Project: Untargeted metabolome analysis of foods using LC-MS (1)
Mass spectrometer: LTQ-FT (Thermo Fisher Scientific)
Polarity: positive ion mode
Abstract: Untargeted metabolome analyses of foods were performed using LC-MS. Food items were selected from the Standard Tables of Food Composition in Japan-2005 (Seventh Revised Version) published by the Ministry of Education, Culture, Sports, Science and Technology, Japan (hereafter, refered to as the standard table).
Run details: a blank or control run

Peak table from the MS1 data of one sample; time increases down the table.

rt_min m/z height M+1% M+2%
90.02 283.263 4.9e3 25 -
90.02 424.936 4.1e3 - -
90.02 394.581 3.8e3 - -
90.02 460.348 2.6e3 - -
90.06 1380.971 3.2e3 - -
90.06 333.263 3.2e3 - -
90.09 789.134 3.7e3 - -
90.09 431.243 2.9e3 - -
90.09 378.248 2.8e3 - -
90.13 346.295 3.6e3 - -
90.13 522.249 3.1e3 - -
90.13 311.221 2.9e3 - -
90.17 454.247 3.1e3 - -
90.20 690.480 4.4e3 - -
90.20 613.765 4.3e3 - -
90.20 333.263 3.2e3 28 -
90.20 328.274 3.1e3 - -
90.20 424.920 2.5e3 - -
90.24 690.522 5.3e3 - -
90.24 552.419 3.7e3 - -
90.24 920.669 2.6e3 - -
90.28 314.269 3.0e3 - -
90.31 699.410 5.9e3 46 -
90.35 789.146 4.8e3 - -
90.35 552.413 4.1e3 - -
90.35 1380.964 3.4e3 - -
90.35 249.206 2.7e3 - -
90.39 690.512 5.9e3 - -
90.42 277.179 3.1e3 - -
90.46 471.246 3.4e3 - -
90.50 690.534 5.3e3 - -
90.50 613.811 5.2e3 - -
90.50 789.173 3.8e3 - -
90.50 552.429 3.8e3 - -
90.50 298.246 3.4e3 - -
90.50 424.949 2.9e3 - -
90.50 394.595 2.8e3 - -
90.53 346.259 4.6e3 - -
90.53 589.464 4.1e3 38 -
90.53 277.180 4.0e3 32 -
90.57 394.584 3.4e3 - -
90.57 686.426 2.5e3 42 -
90.61 283.263 4.5e3 - -
90.65 533.843 4.7e3 - -
90.65 471.246 3.3e3 - -
90.65 424.944 2.8e3 - -
90.65 454.246 2.6e3 - -
90.65 313.237 2.5e3 - -
90.68 789.155 4.0e3 - -
90.68 311.222 2.9e3 - -
90.68 1104.785 2.6e3 - -
90.72 655.384 4.2e3 51 -
90.72 613.768 3.2e3 - -
90.75 613.782 5.4e3 - -
90.75 424.931 3.0e3 - -
90.75 460.343 2.5e3 - -
90.79 281.247 3.8e3 - -
90.79 440.303 2.7e3 - -
90.79 639.556 2.6e3 - -
90.82 611.358 2.9e3 54 -
90.86 427.291 2.7e3 - -
90.90 789.172 4.6e3 - -
90.90 424.946 3.6e3 - -
90.90 394.597 2.8e3 - -
90.94 613.811 5.5e3 - -
90.97 613.803 6.2e3 - -
90.97 533.843 5.8e3 - -
90.97 471.246 4.3e3 - -
90.97 394.592 3.3e3 - -
90.97 314.269 2.8e3 - -
91.01 298.246 3.5e3 - -
91.08 454.247 2.8e3 - -
91.12 613.822 5.2e3 - -
91.12 690.547 4.9e3 - -
91.12 424.957 2.7e3 - -
91.12 311.222 2.6e3 - -
91.12 552.436 2.5e3 - -
91.16 345.282 3.8e3 - -
91.19 249.206 3.2e3 - -
91.23 613.764 3.5e3 - -
91.27 279.232 2.4e3 - -
91.30 298.246 3.2e3 - -
91.30 394.580 2.8e3 - -
91.34 613.784 6.0e3 - -
91.34 552.406 3.7e3 - -
91.34 424.932 3.5e3 - -
91.34 1380.969 3.3e3 - -
91.34 460.342 2.6e3 - -
91.34 342.254 2.5e3 - -
91.34 513.276 2.5e3 - -
91.41 690.513 6.1e3 - -
91.41 283.263 4.4e3 - -
91.41 552.416 4.1e3 - -
91.41 424.940 3.2e3 - -
91.41 422.257 3.1e3 - -
91.41 613.815 3.0e3 - -
91.41 502.200 2.6e3 - -
91.45 789.149 4.4e3 - -
91.45 346.259 3.2e3 - -
91.45 394.585 3.1e3 - -
91.45 394.298 2.5e3 - -
91.48 345.282 3.9e3 - -
91.48 328.275 3.6e3 - -
91.52 471.246 4.8e3 41 -
91.52 533.843 4.5e3 - -
91.52 281.247 3.7e3 - -
91.55 540.332 3.6e3 37 -
91.59 332.279 6.1e3 - -
91.59 789.132 5.1e3 - -
91.59 552.399 4.8e3 - -
91.59 394.575 3.7e3 - -
91.59 424.925 3.6e3 - -
91.59 279.232 3.2e3 - -
91.59 198.185 2.9e3 - -
91.63 283.263 4.9e3 25 -
91.74 253.086 2.6e3 - -
91.77 279.232 3.2e3 - -
91.81 298.246 3.9e3 - -
91.81 552.423 3.9e3 - -
91.81 394.590 3.4e3 - -
91.81 424.942 3.2e3 - -
91.84 690.517 6.1e3 - -
91.84 1380.992 3.4e3 - -
91.84 761.467 3.0e3 - -
91.88 328.275 3.8e3 - -
91.88 789.145 2.6e3 - -
91.92 373.240 3.9e3 - -
91.96 283.263 4.3e3 18 -
92.03 345.282 3.6e3 - -
92.03 789.182 3.1e3 - -
92.03 424.951 2.8e3 - -
92.03 313.237 2.7e3 - -
92.07 552.417 3.6e3 - -
92.07 314.269 2.6e3 - -
92.11 283.263 4.3e3 30 -
92.11 281.247 3.3e3 - -
92.11 454.283 3.2e3 - -
92.18 346.259 4.3e3 - -
92.18 345.282 3.7e3 - -
92.18 328.275 3.4e3 - -
92.18 460.353 2.6e3 - -
92.18 920.684 2.5e3 - -
92.22 364.269 3.8e3 - -
92.22 440.304 3.1e3 - -
92.26 613.825 2.8e3 - -
92.26 394.593 2.5e3 - -
92.30 690.559 4.5e3 - -
92.30 552.451 3.3e3 - -
92.30 424.963 2.7e3 - -
92.34 332.279 5.3e3 23 -
92.37 424.934 3.3e3 - -
92.37 502.193 2.5e3 - -
92.37 717.440 2.5e3 - -
92.41 789.168 4.3e3 - -
92.41 394.589 3.0e3 - -
92.41 249.206 2.4e3 - -
92.45 281.247 3.6e3 - -
92.45 314.269 2.4e3 - -
92.49 431.243 2.5e3 - -
92.53 690.495 4.4e3 - -
92.57 281.247 3.9e3 - -
92.57 279.232 3.7e3 - -
92.64 332.279 5.7e3 - -
92.67 653.535 4.0e3 - -
92.71 283.263 4.8e3 - -
92.75 345.282 4.1e3 - -
92.75 552.435 3.0e3 - -
92.82 314.269 2.5e3 - -
92.85 789.169 3.7e3 - -
92.89 690.529 4.9e3 - -
92.93 613.811 5.2e3 - -
92.93 328.275 4.0e3 - -
92.93 552.429 3.3e3 - -
93.00 690.557 3.8e3 - -
93.00 281.247 3.2e3 - -
93.00 444.299 2.7e3 - -
93.03 373.240 4.1e3 - -
93.07 283.263 4.8e3 - -
93.07 328.274 4.1e3 - -
93.18 613.819 4.2e3 - -
93.18 552.442 3.1e3 - -
93.22 373.240 3.8e3 - -
93.22 671.546 2.5e3 - -
93.25 343.266 4.5e3 18 -
93.25 427.291 3.2e3 - -
93.33 690.564 4.4e3 - -
93.33 378.248 3.2e3 - -
93.33 394.610 2.7e3 - -
93.44 440.304 2.7e3 - -
93.47 281.247 3.1e3 - -
93.47 279.159 2.7e3 - -
93.47 249.206 2.6e3 - -
93.51 690.555 5.4e3 - -
93.51 613.832 5.1e3 - -
93.51 283.263 4.8e3 - -
93.51 424.961 2.9e3 - -
93.54 632.153 5.3e3 39 23
93.58 454.283 4.0e3 - -
93.58 789.199 3.6e3 - -
93.65 690.545 5.0e3 - -
93.65 766.531 2.9e3 - -
93.65 761.466 2.8e3 - -
93.65 279.232 2.5e3 - -
93.68 613.792 5.9e3 - -
93.68 394.585 3.3e3 - -
93.68 378.249 2.8e3 - -
93.72 1381.023 2.7e3 - -
93.72 394.605 2.5e3 - -
93.75 613.818 5.1e3 - -
93.75 422.257 3.1e3 - -
93.75 444.299 2.7e3 - -
93.75 372.347 2.5e3 - -
93.79 690.535 5.4e3 - -
93.79 283.263 4.9e3 26 -
93.79 552.433 3.6e3 - -
93.79 424.955 2.7e3 - -
93.82 472.257 4.6e3 - -
93.86 279.232 2.7e3 - -
93.90 613.830 4.8e3 - -
93.90 654.539 2.6e3 - -
93.93 372.347 2.9e3 - -
93.97 613.809 5.4e3 - -
93.97 472.257 4.0e3 - -
93.97 424.948 3.2e3 - -
93.97 394.593 2.7e3 - -
94.01 535.838 3.8e3 - -
94.04 690.525 5.9e3 - -
94.04 613.799 5.2e3 - -
94.04 283.263 4.8e3 - -
94.04 789.171 4.4e3 - -
94.04 552.420 3.3e3 - -
94.04 422.295 2.8e3 - -
94.04 281.247 2.6e3 - -
94.12 722.505 3.9e3 - -
94.12 431.243 2.5e3 - -
94.15 678.479 5.1e3 48 -
94.15 613.824 4.6e3 - -
94.15 394.609 2.7e3 - -
94.19 690.507 5.3e3 - -
94.19 328.275 4.8e3 17 -
94.19 613.787 4.6e3 - -
94.19 298.246 3.0e3 - -
94.26 468.317 2.4e3 - -
94.26 424.952 2.4e3 - -
94.33 346.259 3.4e3 - -
94.33 422.257 2.9e3 - -
94.33 298.246 2.7e3 - -
94.33 424.942 2.6e3 - -
94.33 1381.011 2.6e3 - -
94.37 328.274 5.0e3 - -
94.41 454.247 3.6e3 - -
94.49 283.263 4.6e3 25 -
94.52 394.591 2.8e3 - -
94.52 1380.995 2.5e3 - -
94.56 281.247 3.5e3 - -
94.60 613.786 4.7e3 - -
94.64 454.283 4.0e3 - -
94.64 373.240 3.7e3 - -
94.64 436.272 2.6e3 - -
94.67 634.453 5.9e3 36 -
94.67 613.843 4.2e3 - -
94.67 249.206 2.5e3 - -
94.71 324.207 4.8e3 26 -
94.78 690.509 4.0e3 - -
94.78 552.411 3.0e3 - -
94.82 789.188 3.5e3 - -
94.82 394.603 2.5e3 - -
94.90 298.246 2.8e3 - -
94.93 590.426 4.9e3 42 -
94.93 552.424 4.4e3 - -
94.93 460.356 2.6e3 - -
94.97 424.949 4.2e3 - -
94.97 394.595 3.5e3 - -
95.01 552.431 4.4e3 - -
95.01 346.259 3.0e3 - -
95.01 460.362 2.9e3 - -
95.01 249.206 2.8e3 - -
95.05 281.247 2.7e3 - -
95.09 1381.024 3.7e3 - -
95.09 706.049 2.9e3 - -
95.09 502.210 2.9e3 - -
95.09 1104.834 2.6e3 - -
95.20 328.275 5.5e3 17 -
95.20 364.269 3.7e3 - -
95.23 613.822 5.8e3 - -
95.23 789.189 4.1e3 - -
95.23 454.247 3.3e3 - -
95.23 424.959 3.2e3 - -
95.27 552.437 3.8e3 - -
95.27 394.603 2.6e3 - -
95.31 613.814 5.7e3 - -
95.31 546.400 4.0e3 26 -
95.31 920.704 2.8e3 - -
95.35 424.953 3.2e3 - -
95.35 394.597 3.0e3 - -
95.38 789.178 3.7e3 - -
95.38 427.291 3.0e3 - -
95.46 324.207 3.7e3 - -
95.46 378.249 3.2e3 - -
95.46 552.417 3.2e3 - -
95.46 424.937 2.5e3 - -
95.50 345.282 5.1e3 - -
95.50 364.269 3.7e3 - -
95.50 671.546 3.5e3 42 -
95.53 314.269 3.1e3 16 -
95.53 279.232 3.1e3 - -
95.61 373.240 3.1e3 - -
95.61 427.291 2.9e3 - -
95.64 613.811 4.6e3 - -
95.64 394.298 4.3e3 - -
95.68 454.283 3.9e3 - -
95.68 314.269 2.7e3 - -
95.72 789.120 3.5e3 - -
95.72 422.257 3.2e3 - -
95.80 690.498 4.7e3 - -
95.80 343.266 3.4e3 - -
95.80 424.929 2.6e3 - -
95.80 373.240 2.5e3 26 -
95.83 613.792 5.3e3 - -
95.83 789.151 3.8e3 - -
95.83 444.299 2.7e3 - -
95.87 690.514 5.2e3 - -
95.91 427.291 3.2e3 - -
95.95 1084.658 3.7e3 - -
95.95 364.269 3.3e3 - -
95.95 424.920 2.8e3 - -
95.99 690.527 5.0e3 - -
95.99 613.804 4.7e3 - -
95.99 789.163 4.0e3 - -
96.03 283.263 5.8e3 24 -
96.03 440.304 3.2e3 - -
96.07 472.257 4.6e3 - -
96.07 454.247 2.9e3 - -
96.10 328.275 5.8e3 - -
96.14 324.207 3.7e3 - -
96.14 364.269 3.6e3 - -
96.14 552.402 2.8e3 - -
96.14 281.247 2.6e3 - -
96.18 690.496 4.7e3 - -
96.18 789.131 3.3e3 - -
96.18 667.607 2.5e3 - -
96.21 690.486 4.8e3 - -
96.21 613.771 4.6e3 - -
96.21 552.395 3.0e3 - -
96.25 444.299 2.5e3 - -
96.29 283.263 5.8e3 - -
96.40 422.257 3.4e3 - -
96.44 283.263 6.0e3 - -
96.44 454.247 3.6e3 22 -
96.44 979.580 2.5e3 60 -
96.48 364.269 3.4e3 - -
96.52 613.764 4.7e3 - -
96.52 671.546 4.5e3 - -
96.55 690.490 5.4e3 - -
96.55 373.240 3.0e3 - -
96.67 613.782 5.6e3 - -
96.67 936.556 3.1e3 33 -
96.67 394.579 2.7e3 - -
96.71 403.233 4.1e3 - -
96.74 552.405 3.8e3 - -
96.78 935.553 5.2e3 - -
96.78 613.754 5.1e3 - -
96.78 690.473 5.1e3 - -
96.78 552.382 3.1e3 - -
96.89 343.266 4.0e3 27 -
96.92 672.411 2.5e3 - -
96.95 908.511 3.0e3 54 -
96.99 667.607 3.0e3 - -
97.02 891.527 6.0e3 52 -
97.02 364.269 3.5e3 - -
97.02 441.271 2.7e3 - -
97.05 324.207 3.4e3 - -
97.05 394.572 3.1e3 - -
97.05 424.923 3.1e3 - -
97.05 1380.939 2.5e3 - -
97.08 690.496 5.5e3 - -
97.08 394.575 2.6e3 - -
97.12 613.797 5.9e3 - -
97.12 690.521 5.7e3 - -
97.12 789.163 4.3e3 - -
97.12 922.568 3.7e3 54 -
97.12 552.421 3.7e3 - -
97.12 394.589 3.0e3 - -
97.12 424.941 2.8e3 - -
97.12 281.247 2.5e3 - -
97.12 249.206 2.4e3 - -
97.21 345.282 5.8e3 - -
97.21 613.787 5.7e3 - -
97.21 690.506 5.6e3 - -
97.21 789.146 4.0e3 - -
97.21 552.410 3.7e3 - -
97.21 424.934 3.0e3 - -
97.21 394.583 2.7e3 - -
97.25 878.542 4.0e3 44 -
97.25 864.488 2.8e3 57 -
97.31 789.115 3.7e3 - -
97.31 552.389 3.0e3 - -
97.34 847.500 5.9e3 49 -
97.37 613.759 5.9e3 - -
97.37 690.476 5.8e3 - -
